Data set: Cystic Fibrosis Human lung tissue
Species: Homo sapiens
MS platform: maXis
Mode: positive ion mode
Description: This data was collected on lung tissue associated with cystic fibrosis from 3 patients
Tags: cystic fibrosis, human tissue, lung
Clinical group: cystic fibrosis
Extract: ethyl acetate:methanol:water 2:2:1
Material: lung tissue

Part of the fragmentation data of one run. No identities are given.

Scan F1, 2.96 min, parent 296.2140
98.0970	0.062;
116.0723	0.041;
158.1167	0.151;
238.1758	0.075;
296.2143	1.000

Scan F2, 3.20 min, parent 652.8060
129.1023	0.495;
130.0877	0.090;
147.1131	0.113;
226.1196	0.130;
244.1287	0.135;
258.1443	0.094;
344.1275	0.088;
415.1668	0.113;
544.2086	0.139;
652.8058	1.000

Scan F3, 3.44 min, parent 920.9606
215.1389	0.780;
342.1325	0.624;
360.1467	0.380;
413.1642	0.644;
431.1761	1.000;
479.2638	0.400;
525.2573	0.383;
909.4605	0.553;
909.9731	0.573;
920.9705	0.434

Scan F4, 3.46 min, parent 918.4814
215.1393	0.796;
413.1664	0.438;
431.1732	1.000;
694.9083	0.285;
909.4748	0.308;
909.9474	0.323;
910.4695	0.400

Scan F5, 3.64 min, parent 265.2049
198.1561	0.134;
206.1727	0.038;
207.1613	0.068;
235.1748	0.162;
244.1807	0.599;
256.1989	0.040;
265.2054	1.000

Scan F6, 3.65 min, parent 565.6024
129.1024	0.235;
133.0856	0.117;
213.0871	0.100;
215.1379	0.094;
226.1192	0.073;
240.1347	0.084;
244.1317	0.081;
344.1291	0.077;
547.3307	0.201;
565.6035	1.000

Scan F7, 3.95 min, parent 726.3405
129.1020	0.621;
130.1035	0.059;
226.1190	0.218;
240.1330	0.137;
244.1288	0.087;
294.1829	0.114;
373.1759	0.070;
415.1715	0.081;
544.2064	0.185;
726.3395	1.000

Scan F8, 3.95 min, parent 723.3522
129.1020	1.000;
226.1191	0.328;
237.1223	0.187;
240.1353	0.260;
244.1271	0.349;
265.1195	0.181;
294.1802	0.341;
355.1585	0.191;
544.2087	0.235;
723.3539	0.186

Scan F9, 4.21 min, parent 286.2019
144.0998	0.055;
227.1276	0.187;
228.1287	0.055;
286.2015	1.000

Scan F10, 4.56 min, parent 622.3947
133.0848	0.692;
177.1108	0.459;
178.1203	0.206;
221.1371	0.217;
604.8635	0.187;
612.8793	1.000;
613.3754	0.826;
613.8757	0.340;
614.3796	0.203;
622.3950	0.956

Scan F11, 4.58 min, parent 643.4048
102.0679	0.051;
133.0858	0.293;
155.0997	0.074;
177.1136	0.134;
221.1392	0.052;
634.8970	0.171;
635.3932	0.149;
635.8959	0.098;
636.3918	0.061;
643.4055	1.000

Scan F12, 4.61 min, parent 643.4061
102.0688	0.089;
111.0708	0.074;
133.0861	0.340;
146.0952	0.114;
155.1025	0.090;
177.1118	0.184;
634.8917	0.426;
635.3994	0.255;
635.8915	0.130;
643.4062	1.000

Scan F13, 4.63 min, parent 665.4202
111.0741	0.061;
124.0795	0.144;
133.0858	0.327;
155.0996	0.100;
177.1126	0.223;
221.1363	0.086;
656.9041	0.175;
657.4115	0.179;
657.9061	0.061;
665.4206	1.000

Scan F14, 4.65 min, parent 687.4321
102.0676	0.160;
133.0858	0.482;
155.0971	0.104;
177.1127	0.162;
221.1386	0.059;
678.9197	0.302;
679.4183	0.184;
679.9200	0.104;
680.4217	0.070;
687.4327	1.000

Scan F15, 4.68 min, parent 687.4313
102.0655	0.077;
124.0824	0.080;
133.0868	0.360;
146.0946	0.148;
155.1000	0.139;
177.1121	0.209;
678.9180	0.192;
679.4194	0.228;
679.9210	0.094;
687.4318	1.000

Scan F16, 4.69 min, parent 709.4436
102.0657	0.145;
124.0804	0.208;
133.0860	0.676;
134.0901	0.157;
144.0782	0.145;
175.0941	0.137;
177.1108	0.528;
700.9344	0.247;
701.4312	0.186;
709.4450	1.000

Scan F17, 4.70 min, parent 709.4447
124.0772	0.133;
133.0848	0.403;
146.0936	0.092;
166.0950	0.081;
177.1144	0.181;
199.1252	0.076;
221.1393	0.174;
700.9279	0.184;
701.4424	0.229;
709.4468	1.000

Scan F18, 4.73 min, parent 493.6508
133.0856	1.000;
155.0988	0.260;
177.1108	0.982;
199.1226	0.337;
221.1383	0.794;
243.1509	0.754;
265.1657	0.249;
353.2173	0.334;
482.2984	0.453;
488.3090	0.292

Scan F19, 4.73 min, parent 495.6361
102.0677	0.361;
124.0797	0.268;
133.0866	1.000;
177.1123	0.824;
199.1231	0.625;
221.1379	0.637;
243.1510	0.424;
265.1646	0.338;
482.2981	0.444;
488.3047	0.222

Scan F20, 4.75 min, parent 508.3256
102.0665	0.435;
133.0853	0.934;
177.1112	1.000;
199.1259	0.541;
221.1391	0.588;
265.1667	0.403;
496.9733	0.539;
497.3067	0.517;
502.9825	0.512;
503.3159	0.316

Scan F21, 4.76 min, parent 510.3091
102.0676	0.327;
133.0854	0.751;
177.1119	0.895;
199.1252	0.367;
221.1377	1.000;
243.1510	0.565;
496.9747	0.454;
497.3080	0.373;
502.6510	0.367;
502.9828	0.504

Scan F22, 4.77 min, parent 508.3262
102.0675	0.243;
133.0859	1.000;
177.1123	0.709;
199.1253	0.328;
221.1374	0.572;
243.1513	0.356;
265.1617	0.243;
496.9774	0.376;
502.6515	0.353;
502.9842	0.279

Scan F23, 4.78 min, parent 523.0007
133.0861	0.865;
177.1125	1.000;
199.1266	0.338;
221.1370	0.739;
243.1497	0.362;
511.6501	0.644;
511.9844	0.608;
512.3165	0.296;
517.3258	0.603;
517.6616	0.736

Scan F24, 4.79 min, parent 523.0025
124.0804	0.549;
133.0858	0.978;
177.1120	0.924;
221.1379	0.680;
243.1492	0.542;
265.1629	0.350;
511.6519	0.632;
511.9843	0.683;
517.3242	1.000;
517.6627	0.745

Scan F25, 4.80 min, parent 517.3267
102.0676	0.064;
133.0874	0.121;
143.0815	1.000;
144.0852	0.086;
160.0436	0.161;
177.1091	0.116;
199.1255	0.120;
221.1372	0.132;
243.1490	0.068;
274.1140	0.063

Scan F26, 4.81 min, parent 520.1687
133.0857	0.295;
143.0812	1.000;
144.0857	0.112;
160.0427	0.147;
177.1123	0.560;
199.1254	0.163;
221.1392	0.313;
243.1521	0.302;
265.1618	0.183;
309.1925	0.124

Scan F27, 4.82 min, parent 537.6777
102.0681	0.111;
133.0866	0.232;
143.0820	1.000;
160.0433	0.140;
177.1122	0.166;
221.1372	0.096;
398.0788	0.149;
518.1708	0.140;
531.9990	0.200;
532.3387	0.136

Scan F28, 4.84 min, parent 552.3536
102.0680	0.421;
124.0811	0.282;
133.0856	0.885;
177.1122	0.667;
221.1389	0.512;
243.1520	0.374;
541.0002	0.454;
546.6776	1.000;
547.0093	0.708;
547.3463	0.343

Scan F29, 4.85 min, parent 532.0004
115.0496	0.065;
133.0833	0.065;
143.0818	1.000;
160.0427	0.147;
177.1082	0.074;
240.1153	0.057;
302.1128	0.109;
359.1348	0.087;
518.1668	0.269;
519.1687	0.047

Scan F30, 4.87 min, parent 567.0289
102.0671	0.346;
133.0856	1.000;
155.0995	0.251;
177.1127	0.654;
221.1375	0.260;
555.6784	0.254;
561.3528	0.550;
561.6871	0.526;
562.0220	0.366;
567.0246	0.440

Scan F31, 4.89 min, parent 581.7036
102.0665	0.520;
124.0800	0.411;
133.0862	0.902;
177.1122	0.699;
570.3550	0.369;
570.6851	0.375;
576.0295	1.000;
576.3628	0.964;
576.6966	0.525;
581.7017	0.649

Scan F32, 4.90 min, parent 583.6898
102.0678	0.394;
124.0807	0.276;
133.0861	0.854;
177.1138	0.417;
576.0251	1.000;
576.3637	0.747;
576.6998	0.324;
577.0267	0.276;
581.7015	0.515;
582.0377	0.417

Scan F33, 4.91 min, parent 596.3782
102.0668	0.295;
124.0809	0.260;
133.0866	1.000;
177.1118	0.294;
221.1385	0.275;
585.3658	0.206;
590.7036	0.468;
591.0380	0.707;
591.3669	0.283;
596.3762	0.438

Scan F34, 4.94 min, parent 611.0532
102.0676	0.194;
124.0807	0.383;
133.0855	1.000;
146.0944	0.257;
177.1129	0.530;
221.1387	0.217;
605.3774	0.592;
605.7115	0.552;
606.0479	0.333;
611.0573	0.565

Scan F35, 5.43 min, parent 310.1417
117.0665	0.049;
148.1109	0.186;
149.1170	0.033;
310.1404	1.000

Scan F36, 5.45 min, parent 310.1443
117.0696	0.023;
118.0725	0.012;
148.1125	0.234;
149.1163	0.021;
201.0490	0.014;
310.1428	1.000

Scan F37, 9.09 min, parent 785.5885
125.0018	0.060;
146.9860	0.099;
184.0735	1.000;
185.0761	0.079;
781.5466	0.079;
782.5626	0.161;
783.5724	0.043;
785.5881	0.112

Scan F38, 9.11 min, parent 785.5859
125.0006	0.056;
146.9806	0.059;
184.0735	1.000;
185.0781	0.101;
186.0797	0.082;
781.5614	0.079;
782.5708	0.163;
783.5729	0.120;
785.5850	0.078

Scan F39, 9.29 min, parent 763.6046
124.9984	0.125;
184.0746	1.000;
185.0771	0.185;
186.0796	0.050;
578.5201	0.053;
759.5746	0.208;
760.5717	0.265;
761.5865	0.089

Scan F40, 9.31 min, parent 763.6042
184.0744	1.000;
185.0766	0.213;
186.0746	0.121;
759.5739	0.176;
760.5737	0.222;
761.5844	0.114

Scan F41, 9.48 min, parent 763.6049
124.9991	0.056;
184.0738	1.000;
185.0775	0.183;
577.5258	0.073;
759.5726	0.391;
760.5800	0.493;
761.5823	0.090

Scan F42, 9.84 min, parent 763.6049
184.0753	1.000;
185.0778	0.080;
186.0792	0.049;
759.5742	0.202;
760.5811	0.099;
761.5807	0.046;
763.6062	0.041

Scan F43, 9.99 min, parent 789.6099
124.9988	0.116;
146.9805	0.079;
184.0731	1.000;
185.0771	0.151;
186.0753	0.051;
279.2688	0.061;
649.5253	0.057;
785.5776	0.148;
786.5890	0.084;
787.5959	0.051

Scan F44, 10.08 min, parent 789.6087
124.9996	0.066;
146.9809	0.112;
184.0744	1.000;
185.0775	0.141;
649.5211	0.061;
785.5946	0.111;
786.5964	0.130;
789.6184	0.094

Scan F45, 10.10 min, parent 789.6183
120.9706	0.063;
146.9833	0.093;
184.0746	1.000;
185.0768	0.164;
627.5571	0.056;
785.5880	0.175;
786.5972	0.093;
789.6093	0.131

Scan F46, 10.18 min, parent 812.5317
146.9811	0.117;
167.9795	0.083;
184.0731	1.000;
185.0769	0.089;
349.2170	0.086;
627.5348	0.116;
808.5878	0.154;
809.5892	0.127;
810.5944	0.133;
812.5267	0.106

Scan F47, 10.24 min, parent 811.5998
146.9806	0.233;
184.0729	1.000;
185.0745	0.079;
605.5489	0.050;
624.5013	0.050;
628.5428	0.048;
807.5693	0.127;
808.5815	0.304;
809.5867	0.116;
811.6024	0.085

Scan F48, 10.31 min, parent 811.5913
146.9818	0.164;
167.9797	0.067;
184.0720	1.000;
185.0760	0.127;
602.5377	0.089;
627.5283	0.128;
807.5565	0.199;
808.5717	0.357;
809.5765	0.410;
811.5912	0.189

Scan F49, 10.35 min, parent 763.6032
184.0748	1.000;
185.0777	0.107;
759.5750	0.122;
760.5774	0.134;
761.5776	0.045

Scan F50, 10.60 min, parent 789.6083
184.0727	1.000;
185.0758	0.081;
785.5842	0.075;
786.5886	0.092;
789.6076	0.072

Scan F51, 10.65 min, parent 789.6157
184.0737	1.000;
185.0765	0.106;
785.5837	0.085;
786.5883	0.067;
789.6184	0.054

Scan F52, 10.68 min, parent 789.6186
124.9993	0.040;
184.0744	1.000;
185.0763	0.134;
785.5876	0.060;
786.5872	0.091;
789.6144	0.091

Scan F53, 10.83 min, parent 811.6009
146.9817	0.111;
184.0736	1.000;
185.0775	0.062;
207.9999	0.109;
624.5042	0.073;
627.5403	0.122;
807.5620	0.087;
808.5832	0.217;
809.5766	0.209;
811.5945	0.157

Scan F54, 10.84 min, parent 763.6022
184.0734	1.000;
185.0768	0.076;
759.5748	0.212;
760.5783	0.104;
761.5765	0.049

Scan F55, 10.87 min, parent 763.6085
124.9998	0.070;
184.0751	1.000;
185.0781	0.121;
759.5758	0.214;
760.5802	0.126;
761.5798	0.047

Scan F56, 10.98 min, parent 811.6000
124.9999	0.062;
146.9789	0.112;
184.0731	1.000;
185.0774	0.112;
207.9975	0.113;
627.5240	0.080;
807.5553	0.058;
808.5766	0.276;
809.5840	0.125;
811.5960	0.298

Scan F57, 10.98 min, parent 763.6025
125.0004	0.055;
184.0727	1.000;
185.0758	0.178;
759.5695	0.224;
760.5753	0.160;
761.5793	0.052;
763.6007	0.059

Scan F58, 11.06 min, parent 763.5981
184.0730	1.000;
185.0759	0.156;
759.5661	0.140;
760.5719	0.117;
763.5952	0.043

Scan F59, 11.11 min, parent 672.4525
124.9986	0.048;
184.0729	1.000;
185.0761	0.046

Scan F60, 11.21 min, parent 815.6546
124.9981	0.069;
146.9848	0.063;
184.0735	1.000;
185.0755	0.219;
207.9969	0.074;
629.5395	0.067;
758.5546	0.054;
811.6013	0.247;
812.6115	0.185;
813.6866	0.075
